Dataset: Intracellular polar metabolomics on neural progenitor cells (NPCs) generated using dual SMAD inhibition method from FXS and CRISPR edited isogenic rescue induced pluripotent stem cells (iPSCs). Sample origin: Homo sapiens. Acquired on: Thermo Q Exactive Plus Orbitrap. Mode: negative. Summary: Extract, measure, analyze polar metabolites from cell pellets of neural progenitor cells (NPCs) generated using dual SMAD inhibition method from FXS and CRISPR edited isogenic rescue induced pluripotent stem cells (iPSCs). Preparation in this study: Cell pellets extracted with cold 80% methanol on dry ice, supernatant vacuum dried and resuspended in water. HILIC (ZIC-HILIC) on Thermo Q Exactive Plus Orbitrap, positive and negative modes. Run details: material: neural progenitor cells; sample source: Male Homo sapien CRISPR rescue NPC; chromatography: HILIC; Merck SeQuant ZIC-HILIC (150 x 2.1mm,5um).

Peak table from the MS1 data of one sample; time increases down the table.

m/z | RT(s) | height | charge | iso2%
86.023 | 572 | 3.7e5 | - | -
146.035 | 572 | 3.4e5 | - | -
135.055 | 572 | 3.3e5 | - | -
166.061 | 572 | 3.2e5 | - | -
139.050 | 572 | 3.2e5 | - | -
108.055 | 572 | 3.1e5 | - | -
148.062 | 572 | 2.6e5 | - | -
111.055 | 572 | 2.6e5 | - | -
188.057 | 572 | 2.5e5 | - | -
95.013 | 572 | 2.4e5 | - | -
364.066 | 572 | 2.4e5 | - | -
150.030 | 572 | 2.2e5 | - | -
200.057 | 572 | 2.2e5 | - | -
200.093 | 572 | 2.1e5 | - | -
201.077 | 572 | 2.0e5 | - | -
164.082 | 572 | 2.0e5 | - | -
183.066 | 572 | 2.0e5 | - | -
76.003 | 572 | 1.9e5 | - | -
158.071 | 572 | 1.9e5 | - | -
308.058 | 572 | 1.9e5 | 1 | -
168.066 | 572 | 1.7e5 | - | -
185.082 | 572 | 1.6e5 | - | -
162.077 | 572 | 1.6e5 | - | -
244.084 | 572 | 1.5e5 | - | -
97.180 | 572 | 1.4e5 | - | -
118.003 | 572 | 1.2e5 | - | -
232.084 | 572 | 1.2e5 | - | -
136.961 | 572 | 1.0e5 | - | -
198.905 | 572 | 9.6e4 | - | -
280.036 | 572 | 9.2e4 | - | -
336.876 | 572 | 8.4e4 | - | -
259.022 | 572 | 6.6e5 | 1 | -
390.901 | 572 | 2.3e5 | - | -
554.779 | 572 | 1.2e5 | - | -
652.757 | 572 | 1.1e5 | - | -
412.883 | 572 | 9.5e4 | - | -
216.928 | 574 | 6.9e5 | - | -
134.041 | 574 | 3.4e5 | - | -
412.870 | 574 | 3.1e5 | 1 | 22
316.869 | 574 | 2.6e5 | - | -
198.917 | 574 | 2.2e5 | - | -
333.059 | 574 | 2.1e5 | 1 | -
182.996 | 574 | 1.8e5 | - | -
356.999 | 574 | 1.3e5 | - | -
488.878 | 574 | 8.8e4 | - | -
216.915 | 575 | 3.5e5 | - | -
78.935 | 575 | 2.4e5 | - | -
78.965 | 575 | 2.1e5 | - | -
118.950 | 575 | 2.0e5 | - | -
314.893 | 575 | 1.9e5 | 1 | 26
277.033 | 575 | 9.1e4 | - | -
136.948 | 576 | 5.0e5 | - | -
221.060 | 576 | 3.6e5 | 1 | -
134.052 | 576 | 2.2e5 | - | -
230.991 | 576 | 1.9e5 | - | -
152.926 | 576 | 1.9e5 | - | -
610.800 | 576 | 1.7e5 | - | -
81.033 | 576 | 8.9e4 | - | -
275.022 | 577 | 3.3e5 | 1 | -
72.992 | 578 | 6.5e5 | - | -
96.976 | 578 | 4.2e5 | - | -
317.058 | 578 | 2.3e5 | - | -
189.003 | 578 | 1.8e5 | - | -
95.060 | 578 | 1.1e5 | - | -
274.025 | 578 | 1.0e5 | - | -
137.071 | 578 | 9.8e4 | - | -
238.977 | 578 | 2.9e5 | 1 | -
78.955 | 579 | 3.5e5 | - | -
78.950 | 579 | 1.5e5 | - | -
290.982 | 579 | 1.3e5 | - | -
146.024 | 579 | 1.2e5 | - | -
308.992 | 579 | 1.2e5 | - | -
134.030 | 579 | 9.4e4 | - | -
153.066 | 579 | 8.9e4 | - | -
129.038 | 581 | 5.0e5 | - | -
139.003 | 581 | 1.5e5 | - | -
133.996 | 581 | 9.6e4 | - | -
97.181 | 581 | 8.8e4 | - | -
229.522 | 582 | 1.7e5 | - | -
133.009 | 584 | 3.2e5 | - | -
133.019 | 584 | 3.2e5 | - | -
502.952 | 584 | 9.2e4 | 1 | 13
386.970 | 584 | 9.2e4 | - | -
110.035 | 585 | 3.5e5 | - | -
196.894 | 585 | 2.7e5 | - | -
78.955 | 585 | 2.3e5 | - | -
211.073 | 585 | 1.8e5 | - | -
133.059 | 585 | 1.7e5 | - | -
266.968 | 585 | 1.5e5 | - | -
139.937 | 585 | 1.3e5 | - | -
128.932 | 585 | 9.1e4 | - | -
234.098 | 585 | 8.9e4 | - | -
437.177 | 585 | 8.4e4 | - | -
159.067 | 586 | 7.6e5 | - | -
186.078 | 586 | 6.6e5 | - | -
147.067 | 586 | 6.3e5 | - | -
187.062 | 586 | 5.0e5 | - | -
198.078 | 586 | 4.6e5 | - | -
162.066 | 586 | 4.3e5 | - | -
173.046 | 586 | 4.1e5 | - | -
160.051 | 586 | 4.1e5 | - | -
214.073 | 586 | 4.1e5 | - | -
144.056 | 586 | 4.1e5 | - | -
146.035 | 586 | 3.7e5 | - | -
146.071 | 586 | 3.6e5 | - | -
190.073 | 586 | 3.5e5 | - | -
177.077 | 586 | 3.3e5 | - | -
173.082 | 586 | 3.3e5 | - | -
108.055 | 586 | 2.8e5 | - | -
133.040 | 586 | 2.8e5 | - | -
213.089 | 586 | 2.7e5 | - | -
228.089 | 586 | 2.6e5 | - | -
164.046 | 586 | 2.4e5 | - | -
185.082 | 586 | 2.4e5 | - | -
99.019 | 586 | 2.3e5 | - | -
200.093 | 586 | 2.3e5 | - | -
272.948 | 586 | 2.0e5 | - | -
183.067 | 586 | 2.0e5 | - | -
199.061 | 586 | 1.9e5 | - | -
150.030 | 586 | 1.9e5 | - | -
169.051 | 586 | 1.8e5 | - | -
178.061 | 586 | 1.8e5 | - | -
212.094 | 586 | 1.8e5 | - | -
200.057 | 586 | 1.8e5 | - | -
162.077 | 586 | 1.7e5 | - | -
146.054 | 586 | 1.7e5 | - | -
152.046 | 586 | 1.7e5 | - | -
203.056 | 586 | 1.7e5 | - | -
164.082 | 586 | 1.6e5 | - | -
204.088 | 586 | 1.6e5 | - | -
138.030 | 586 | 1.5e5 | - | -
149.071 | 586 | 1.5e5 | - | -
255.100 | 586 | 1.5e5 | - | -
94.003 | 586 | 1.5e5 | - | -
96.055 | 586 | 1.4e5 | - | -
205.072 | 586 | 1.4e5 | - | -
110.043 | 586 | 1.3e5 | - | -
243.100 | 586 | 1.3e5 | - | -
387.118 | 586 | 1.3e5 | 1 | -
237.089 | 586 | 1.3e5 | - | -
229.084 | 586 | 1.2e5 | - | -
240.089 | 586 | 1.2e5 | - | -
242.104 | 586 | 1.2e5 | - | -
232.084 | 586 | 1.1e5 | - | -
109.003 | 586 | 1.1e5 | - | -
193.035 | 586 | 1.1e5 | - | -
267.100 | 586 | 1.0e5 | - | -
251.105 | 586 | 1.0e5 | - | -
208.061 | 586 | 1.0e5 | - | -
257.115 | 586 | 9.6e4 | - | -
253.084 | 586 | 8.9e4 | - | -
163.039 | 586 | 8.3e4 | - | -
254.937 | 588 | 2.2e5 | - | -
474.813 | 588 | 2.0e5 | - | -
409.146 | 588 | 1.9e5 | - | -
423.162 | 588 | 1.7e5 | 1 | -
151.039 | 588 | 1.5e5 | - | -
143.070 | 588 | 1.1e5 | - | -
167.034 | 588 | 1.0e5 | - | -
176.943 | 588 | 9.2e4 | - | -
289.033 | 588 | 3.3e5 | 1 | -
255.913 | 589 | 1.8e5 | - | -
237.902 | 589 | 1.1e5 | - | -
133.045 | 589 | 1.0e5 | - | -
109.941 | 589 | 9.8e4 | - | -
103.002 | 589 | 8.5e4 | - | -
560.141 | 591 | 2.2e5 | - | -
319.044 | 591 | 1.8e5 | - | -
96.044 | 591 | 1.4e5 | - | -
454.813 | 591 | 1.3e5 | 1 | -
436.802 | 591 | 1.1e5 | - | -
157.013 | 591 | 9.8e4 | - | -
238.899 | 591 | 8.6e4 | - | -
332.891 | 591 | 1.1e5 | - | -
142.050 | 592 | 7.5e5 | - | -
394.846 | 592 | 5.9e5 | - | -
296.870 | 592 | 5.5e5 | - | -
96.976 | 592 | 3.3e5 | - | -
392.857 | 592 | 2.0e5 | 1 | -
153.055 | 592 | 1.3e5 | - | -
124.015 | 592 | 1.1e5 | - | -
144.029 | 592 | 9.9e4 | - | -
207.066 | 592 | 8.5e4 | - | -
256.910 | 592 | 1.1e5 | - | -
80.964 | 594 | 6.8e5 | - | -
207.014 | 594 | 5.6e5 | - | -
535.038 | 594 | 3.7e5 | 1 | -
315.879 | 594 | 1.9e5 | - | -
184.001 | 594 | 1.6e5 | - | -
256.917 | 594 | 9.9e4 | - | -
157.086 | 594 | 9.7e4 | - | -
88.987 | 594 | 9.7e4 | - | -
165.040 | 594 | 8.5e4 | - | -
161.037 | 594 | 8.3e4 | - | -
274.872 | 594 | 8.3e4 | - | -
565.002 | 594 | 1.6e5 | - | -
122.035 | 595 | 7.9e5 | - | -
130.040 | 595 | 6.9e5 | - | -
171.067 | 595 | 6.6e5 | - | -
152.985 | 595 | 3.8e5 | - | -
